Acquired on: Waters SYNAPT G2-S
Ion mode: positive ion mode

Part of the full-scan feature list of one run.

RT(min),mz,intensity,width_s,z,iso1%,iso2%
0.32,170.096,6.5e2,29,-,-,-
0.32,227.882,3.9e2,14,-,-,-
0.32,217.103,1.6e2,18,-,-,-
0.67,263.073,1.6e3,29,-,-,-
0.73,233.062,2.4e3,16,-,-,-
0.73,114.091,1.6e3,12,-,-,-
0.79,143.081,2.3e3,24,-,-,-
0.79,224.101,2.1e3,24,-,-,-
0.79,159.076,2.0e3,17,-,-,-
0.79,186.075,1.9e3,16,-,-,-
0.79,255.095,1.5e3,25,-,-,-
0.79,209.091,1.4e3,17,-,-,-
0.88,158.060,1.9e3,29,-,-,-
0.88,142.938,1.2e3,17,-,-,-
0.93,297.106,2.6e3,16,-,-,-
0.93,180.000,2.4e3,24,-,-,-
0.93,136.014,2.3e3,17,-,-,-
0.93,173.055,2.0e3,20,-,-,-
0.93,165.065,9.2e2,16,-,-,-
0.93,186.992,8.1e2,16,-,-,-
0.93,173.960,6.4e2,40,-,-,-
0.93,299.931,5.1e2,16,-,-,-
1.01,184.057,2.6e3,28,-,-,-
1.01,180.051,2.5e3,21,-,-,-
1.01,154.061,2.2e3,32,-,-,-
1.01,224.065,2.1e3,13,-,-,-
1.01,111.007,1.4e3,16,-,-,-
1.01,224.052,1.3e3,16,-,-,-
1.01,197.005,1.2e3,20,-,-,-
1.01,284.072,1.1e3,20,-,-,-
1.01,361.005,8.9e2,20,-,-,-
1.01,325.086,6.9e2,16,-,-,-
1.01,140.986,3.1e2,28,-,-,-
1.07,286.054,2.2e3,25,-,-,-
1.07,230.080,2.0e3,20,-,-,-
1.07,229.096,1.7e3,16,-,-,-
1.07,354.126,1.3e3,20,-,-,-
1.07,405.103,1.0e3,15,-,-,-
1.07,124.990,9.2e2,20,-,-,-
1.07,308.084,8.4e2,23,-,-,-
1.07,202.085,8.0e2,25,-,-,-
1.07,314.100,4.9e2,15,-,-,-
1.07,286.101,4.5e2,20,-,-,-
1.15,349.137,2.2e3,20,-,-,-
1.15,122.025,1.8e3,43,-,-,-
1.15,213.123,1.5e3,23,-,-,-
1.15,331.127,1.3e3,15,-,-,-
1.15,213.036,1.1e3,15,-,-,-
1.15,332.110,1.0e3,15,-,-,-
1.15,295.085,7.7e2,28,-,-,-
1.15,293.052,7.6e2,16,-,-,-
1.15,243.158,5.9e2,20,-,-,-
1.15,173.043,4.1e2,25,-,-,-
1.21,325.051,2.5e3,28,-,-,-
1.21,184.096,1.9e3,44,-,-,-
1.21,181.096,1.8e3,23,-,-,-
1.21,353.082,1.6e3,15,-,-,-
1.21,193.929,4.4e2,31,-,-,-
1.26,142.122,2.0e3,15,-,-,-
1.26,136.931,1.6e3,48,-,-,-
1.26,180.101,1.6e3,15,-,-,-
1.26,267.076,1.4e3,15,-,-,-
1.26,119.088,7.8e2,15,-,-,-
1.34,217.016,2.4e3,16,-,-,-
1.34,150.054,2.2e3,16,-,-,-
1.34,151.061,2.1e3,20,-,-,-
1.34,185.041,1.6e3,20,-,-,-
1.34,176.067,1.3e3,16,-,-,-
1.34,185.091,1.1e3,23,-,-,-
1.34,172.039,8.9e2,33,-,-,-
1.34,143.001,8.5e2,16,-,-,-
1.34,287.099,8.4e2,56,-,-,-
1.34,247.048,4.8e2,25,-,-,-
1.34,309.082,3.8e2,23,-,-,-
1.40,149.023,2.6e3,28,-,-,-
1.40,108.044,2.3e3,13,-,-,-
1.40,261.096,1.9e3,16,-,-,-
1.40,234.084,1.2e3,16,-,-,-
1.40,273.055,7.9e2,28,-,-,-
1.40,203.032,6.6e2,16,-,-,-
1.40,240.977,6.0e2,16,-,-,-
1.48,365.043,2.5e3,25,-,-,-
1.48,148.039,2.4e3,28,-,-,-
1.48,167.031,2.4e3,16,-,-,-
1.48,140.082,2.1e3,12,-,-,-
1.48,199.059,1.9e3,16,-,-,-
1.48,359.035,1.9e3,12,-,-,-
1.48,251.135,1.7e3,16,-,-,-
1.48,232.063,1.4e3,37,-,-,-
1.48,113.964,1.0e3,48,-,-,-
1.48,195.911,7.8e2,25,-,-,-
1.48,144.992,6.2e2,33,-,-,-
1.48,273.092,6.1e2,36,-,-,-
1.54,132.044,2.2e3,16,-,-,-
1.54,429.096,2.1e3,13,-,-,-
1.54,322.037,1.9e3,16,-,-,-
1.54,212.102,1.6e3,16,-,-,-
1.54,243.072,1.5e3,25,-,-,-
1.54,119.016,1.2e3,13,-,-,-
1.54,155.081,1.0e3,16,-,-,-
1.62,152.032,2.3e3,15,-,-,-
1.62,265.083,1.6e3,23,-,-,-
1.62,242.045,1.6e3,15,-,-,-
1.62,155.054,1.3e3,28,-,-,-
1.62,215.102,6.9e2,20,-,-,-
1.67,244.061,1.8e3,37,-,-,-
1.67,150.091,1.3e3,37,-,-,-
1.73,325.087,1.5e3,29,-,-,-
1.81,357.210,2.2e3,12,-,-,-
1.81,222.095,2.0e3,49,-,-,-
1.81,261.088,1.7e3,34,-,-,-
1.81,269.057,1.6e3,24,-,-,-
1.81,140.069,1.4e3,25,-,-,-
1.81,114.055,1.2e3,28,-,-,-
1.87,133.064,2.5e3,24,-,-,-
1.87,234.078,2.4e3,20,-,-,-
1.87,159.028,2.2e3,29,-,-,-
1.87,201.073,1.9e3,17,-,-,-
1.87,205.047,1.8e3,22,-,-,-
1.87,359.130,1.8e3,41,-,-,-
1.87,224.090,1.7e3,25,-,-,-
1.87,241.119,1.6e3,20,-,-,-
1.87,176.070,1.5e3,29,-,-,-
1.87,230.079,1.3e3,29,-,-,-
1.87,141.054,1.3e3,17,-,-,-
1.87,178.086,1.3e3,25,-,-,-
1.87,138.091,1.1e3,29,-,-,-
1.87,394.164,1.1e3,20,-,-,-
1.87,426.141,1.1e3,32,-,-,-
1.95,160.075,2.6e3,17,-,-,-
1.95,128.070,2.3e3,25,-,-,-
1.95,117.070,2.0e3,79,-,-,-
1.95,186.019,1.9e3,25,-,-,-
1.95,369.076,1.5e3,25,-,-,-
1.95,215.139,1.4e3,37,-,-,-
1.95,141.091,1.2e3,37,-,-,-
1.95,413.101,1.0e3,29,-,-,-
2.01,295.164,2.5e3,17,-,-,-
2.01,164.070,1.7e3,34,-,-,-
2.01,245.077,1.7e3,20,-,-,-
2.01,341.122,1.4e3,34,-,-,-
2.01,259.079,1.0e3,29,-,-,-
2.09,119.049,2.6e3,24,-,-,-
2.09,236.092,2.5e3,29,-,-,-
2.09,279.092,2.4e3,85,-,-,-
2.09,194.079,2.2e3,37,-,-,-
2.09,264.124,1.5e3,29,-,-,-
2.09,391.155,1.3e3,17,-,-,-
2.15,205.121,2.6e3,25,-,-,-
2.15,443.185,2.3e3,17,-,-,-
2.15,179.069,1.9e3,37,-,-,-
2.15,429.168,1.8e3,25,-,-,-
2.15,209.042,1.5e3,29,-,-,-
2.15,263.124,1.3e3,45,-,-,-
2.15,247.094,1.3e3,54,-,-,-
2.21,161.095,2.4e3,25,-,-,-
2.21,151.111,1.8e3,29,-,-,-
2.29,441.137,1.6e3,20,-,-,-
2.35,187.109,2.6e3,46,-,-,-
2.35,429.206,1.9e3,29,-,-,-
2.35,253.105,1.3e3,22,-,-,-
2.35,369.113,8.3e2,22,-,-,-
2.43,207.137,2.2e3,37,-,-,-
2.43,371.128,2.2e3,41,-,-,-
2.43,307.112,1.6e3,25,-,-,-
2.43,209.152,1.6e3,45,-,-,-
2.43,285.166,1.5e3,20,-,-,-
2.43,351.140,1.4e3,64,-,-,-
2.43,191.142,1.2e3,45,-,-,-
2.49,469.201,2.0e3,62,-,-,-
2.49,283.150,1.9e3,20,-,-,-
2.49,313.174,1.8e3,29,-,-,-
2.49,337.161,1.3e3,42,-,-,-
2.49,255.119,1.3e3,62,-,-,-
2.49,417.172,1.1e3,29,-,-,-
2.49,161.131,1.0e3,54,-,-,-
2.49,251.088,1.0e3,50,-,-,-
2.57,295.151,2.5e3,54,-,-,-
2.57,193.084,1.9e3,37,-,-,-
2.57,415.156,1.5e3,20,-,-,-
2.57,301.073,7.8e2,37,-,-,-
2.63,135.116,2.4e3,49,-,-,-
2.63,267.155,1.4e3,20,-,-,-
2.63,325.160,1.3e3,42,-,-,-
2.63,471.180,1.3e3,45,-,-,-
2.63,277.104,1.2e3,20,-,-,-
2.63,331.132,1.2e3,29,-,-,-
2.63,245.114,8.1e2,25,-,-,-
2.63,277.142,7.8e2,32,-,-,-
2.63,297.166,7.3e2,121,-,-,-
2.69,399.161,2.6e3,49,-,-,-
2.69,195.100,2.1e3,41,-,-,-
2.69,175.111,1.7e3,77,-,-,-
2.69,189.126,1.5e3,42,-,-,-
2.69,309.166,9.2e2,53,-,-,-
2.69,339.139,7.8e2,37,-,-,-
2.77,489.191,2.1e3,20,-,-,-
2.77,201.163,1.9e3,37,-,-,-
2.77,161.059,1.3e3,74,-,-,-
2.77,175.075,1.3e3,28,-,-,-
2.77,157.100,1.0e3,74,-,-,-
2.77,297.129,9.0e2,32,-,-,-
2.77,171.116,8.4e2,37,-,-,-
2.77,455.184,7.9e2,49,-,-,-
2.77,139.111,7.0e2,45,-,-,-
2.83,163.111,1.7e3,57,-,-,-
2.83,335.144,1.1e3,25,-,-,-
2.91,235.094,2.6e3,20,-,-,-
2.97,453.205,2.6e3,69,-,-,-
2.97,185.023,2.0e3,24,-,-,-
2.97,424.165,8.5e2,37,-,-,-
2.97,451.156,8.4e2,60,-,-,-
2.97,357.187,6.6e2,25,-,-,-
3.05,230.077,2.4e3,28,-,-,-
3.05,235.131,1.9e3,20,-,-,-
3.05,311.181,1.8e3,53,-,-,-
3.05,253.141,1.6e3,50,-,-,-
3.05,217.122,1.0e3,65,-,-,-
3.05,484.180,6.1e2,20,-,-,-
3.10,171.080,1.5e3,17,-,-,-
3.10,405.113,1.3e3,49,-,-,-
3.10,229.082,9.7e2,32,-,-,-
3.16,411.162,2.0e3,20,-,-,-
3.16,473.195,1.4e3,23,-,-,-
3.16,323.143,9.8e2,25,-,-,-
3.16,416.074,9.0e2,48,-,-,-
3.24,173.132,2.2e3,20,-,-,-
3.24,310.133,5.4e2,25,-,-,-
3.30,327.103,2.0e3,21,-,-,-
3.30,229.140,2.0e3,25,-,-,-
3.30,253.103,2.0e3,16,-,-,-
3.30,111.080,1.5e3,25,-,-,-
3.30,455.222,1.1e3,37,-,-,-
3.30,293.170,7.9e2,48,-,-,-
3.38,123.116,1.1e3,88,-,-,-
3.38,277.140,7.7e2,53,-,-,-
3.38,267.088,7.4e2,48,-,-,-
3.38,207.110,5.4e2,117,-,-,-
3.44,449.175,2.4e3,20,-,-,-
3.44,287.145,2.3e3,20,-,-,-
3.44,409.144,2.2e3,45,-,-,-
3.44,445.164,1.7e3,25,-,-,-
3.44,233.152,1.6e3,16,-,-,-
3.44,409.180,1.5e3,48,-,-,-
3.44,401.137,8.2e2,45,-,-,-
3.44,279.118,7.5e2,32,-,-,-
3.44,263.126,6.0e2,28,-,-,-
3.44,243.121,4.5e2,28,-,-,-
3.52,347.222,2.3e3,20,-,-,-
3.52,239.125,1.9e3,20,-,-,-
3.52,247.092,1.6e3,20,-,-,-
3.52,321.165,7.6e2,33,-,-,-
3.52,219.101,6.9e2,57,-,-,-
3.52,245.152,5.0e2,43,-,-,-
3.52,171.117,3.6e2,25,-,-,-
3.57,173.095,2.0e3,36,-,-,-
3.57,219.062,1.4e3,32,-,-,-
3.57,427.227,1.1e3,23,-,-,-
3.57,371.128,1.0e3,36,-,-,-
3.57,136.931,1.0e3,56,-,-,-
3.57,453.172,8.3e2,65,-,-,-
3.57,285.075,3.2e2,32,-,-,-
3.63,394.195,2.5e3,28,-,-,-
3.63,305.135,2.2e3,28,-,-,-
3.63,231.135,1.9e3,32,-,-,-
3.63,191.142,1.7e3,20,-,-,-
3.63,237.183,7.3e2,33,-,-,-
3.63,441.172,3.3e2,28,-,-,-
3.71,231.099,2.5e3,23,-,-,-
3.71,497.123,2.3e3,23,-,-,-
3.71,307.150,2.1e3,20,-,-,-
3.71,221.116,2.0e3,16,-,-,-
3.71,153.054,2.0e3,20,-,-,-
3.71,203.106,2.0e3,16,-,-,-
3.71,287.129,1.8e3,16,-,-,-
3.71,223.131,1.3e3,20,-,-,-
3.71,515.076,9.3e2,23,-,-,-
3.71,505.122,9.0e2,16,-,-,-
3.77,121.101,2.3e3,28,-,-,-
3.77,223.096,1.8e3,23,-,-,-
3.77,313.164,1.0e3,28,-,-,-
3.77,211.129,8.3e2,40,-,-,-
3.77,414.266,7.9e2,118,-,-,-
3.77,489.163,6.6e2,45,-,-,-
3.77,214.985,3.8e2,21,-,-,-
3.85,405.115,1.2e3,28,-,-,-
3.85,281.101,7.5e2,32,-,-,-
3.85,187.126,5.5e2,72,-,-,-
3.85,174.127,2.7e2,28,-,-,-
3.85,117.959,2.6e2,32,-,-,-
3.91,421.108,1.6e3,35,-,-,-
3.91,163.075,1.4e3,16,-,-,-
3.91,358.129,7.6e2,23,-,-,-
3.91,237.933,3.3e2,32,-,-,-
3.99,159.116,2.3e3,15,-,-,-
3.99,180.101,1.6e3,20,-,-,-
3.99,205.121,1.6e3,15,-,-,-
3.99,161.059,1.1e3,40,-,-,-
3.99,179.069,9.5e2,36,-,-,-
3.99,381.151,5.7e2,36,-,-,-
4.04,271.150,1.8e3,48,-,-,-
4.04,235.169,1.1e3,40,-,-,-
4.04,131.950,4.0e2,52,-,-,-
4.10,257.134,1.0e3,15,-,-,-
4.10,136.048,5.6e2,28,-,-,-
4.18,435.123,1.4e3,35,-,-,-
4.18,182.057,9.0e2,35,-,-,-
4.18,523.251,7.9e2,23,-,-,-
4.18,247.094,5.9e2,52,-,-,-
4.24,409.180,2.1e3,17,-,-,-
4.24,221.115,1.8e3,16,-,-,-
4.32,413.140,2.1e3,25,-,-,-
4.32,215.126,1.7e3,32,-,-,-
4.32,237.109,1.3e3,17,-,-,-
4.32,318.225,9.9e2,25,-,-,-
4.32,220.109,6.3e2,48,-,-,-
4.32,283.113,4.0e2,33,-,-,-
4.38,199.020,2.6e3,25,-,-,-
4.38,177.127,2.6e3,28,-,-,-
4.38,131.085,2.4e3,17,-,-,-
4.38,187.111,2.2e3,40,-,-,-
4.38,128.062,2.1e3,20,-,-,-
4.38,109.101,1.9e3,17,-,-,-
4.38,181.122,1.8e3,23,-,-,-
4.38,159.028,1.8e3,25,-,-,-
4.38,141.069,1.6e3,33,-,-,-
4.38,157.100,1.5e3,20,-,-,-
4.38,229.153,1.4e3,20,-,-,-
4.38,189.126,1.4e3,17,-,-,-
4.38,203.069,1.4e3,17,-,-,-
4.38,155.085,1.4e3,15,-,-,-
4.38,263.066,1.3e3,25,-,-,-
4.38,237.146,1.3e3,33,-,-,-
4.38,217.121,1.3e3,33,-,-,-
4.38,179.106,1.3e3,25,-,-,-
4.38,173.095,1.3e3,28,-,-,-
4.38,337.161,1.3e3,17,-,-,-
4.38,207.137,1.3e3,32,-,-,-
4.38,171.116,1.2e3,25,-,-,-
4.38,281.135,1.1e3,33,-,-,-
4.38,203.142,9.6e2,25,-,-,-
4.38,226.160,9.2e2,20,-,-,-
4.38,123.044,8.4e2,28,-,-,-
4.38,141.127,6.0e2,40,-,-,-
4.38,149.023,3.6e2,48,-,-,-
4.46,195.137,2.1e3,28,-,-,-
4.46,175.111,2.1e3,15,-,-,-
4.46,451.151,2.0e3,20,-,-,-
4.46,211.132,1.6e3,20,-,-,-
4.46,219.101,1.0e3,23,-,-,-
4.46,261.111,7.3e2,52,-,-,-
4.51,233.152,9.7e2,36,-,-,-
4.51,116.950,4.2e2,48,-,-,-
4.57,387.161,1.1e3,28,-,-,-
4.57,227.125,8.9e2,23,-,-,-
4.57,181.071,6.2e2,113,-,-,-
4.57,131.949,4.4e2,36,-,-,-
4.57,247.891,3.8e2,52,-,-,-
4.57,469.163,3.2e2,56,-,-,-
4.57,136.047,2.6e2,36,-,-,-
4.65,172.975,2.5e3,16,-,-,-
4.65,231.136,2.4e3,16,-,-,-
4.65,205.121,1.7e3,25,-,-,-
4.65,219.137,1.7e3,20,-,-,-
4.65,159.956,1.2e3,202,-,-,-
4.65,397.144,8.9e2,25,-,-,-
4.65,453.171,6.7e2,60,-,-,-
4.65,263.163,3.2e2,23,-,-,-
4.71,223.167,1.4e3,35,-,-,-
4.71,100.957,6.8e2,137,-,-,-
4.71,385.115,6.3e2,25,-,-,-
4.79,356.241,2.2e3,20,-,-,-
4.79,190.932,2.0e3,84,-,-,-
4.79,307.113,1.2e3,35,-,-,-
4.79,191.142,1.2e3,25,-,-,-
4.79,323.180,5.6e2,43,-,-,-
4.85,486.229,1.3e3,28,1,28,-
4.85,303.192,9.6e2,31,-,-,-
4.85,156.042,5.1e2,48,-,-,-
4.85,193.132,4.0e2,36,-,-,-
4.85,214.916,3.8e2,64,-,-,-
4.92,165.090,2.6e3,15,-,-,-
4.92,457.200,2.4e3,23,-,-,-
4.92,151.074,1.6e3,12,-,-,-
4.92,214.984,3.4e2,41,-,-,-
4.92,209.081,2.8e2,28,-,-,-
4.98,461.105,2.6e3,25,-,-,-
4.98,149.096,2.3e3,16,-,-,-
4.98,121.101,2.0e3,16,-,-,-
4.98,199.020,1.9e3,16,-,-,-
4.98,251.162,1.9e3,16,-,-,-
4.98,523.079,1.6e3,20,-,-,-
4.98,263.127,1.2e3,20,-,-,-
4.98,245.115,9.3e2,23,-,-,-
4.98,371.165,8.2e2,25,-,-,-
4.98,341.030,7.3e2,25,-,-,-
4.98,185.115,4.5e2,56,-,-,-
4.98,471.180,4.0e2,25,-,-,-
4.98,195.086,3.7e2,51,-,-,-
4.98,439.192,3.4e2,28,-,-,-
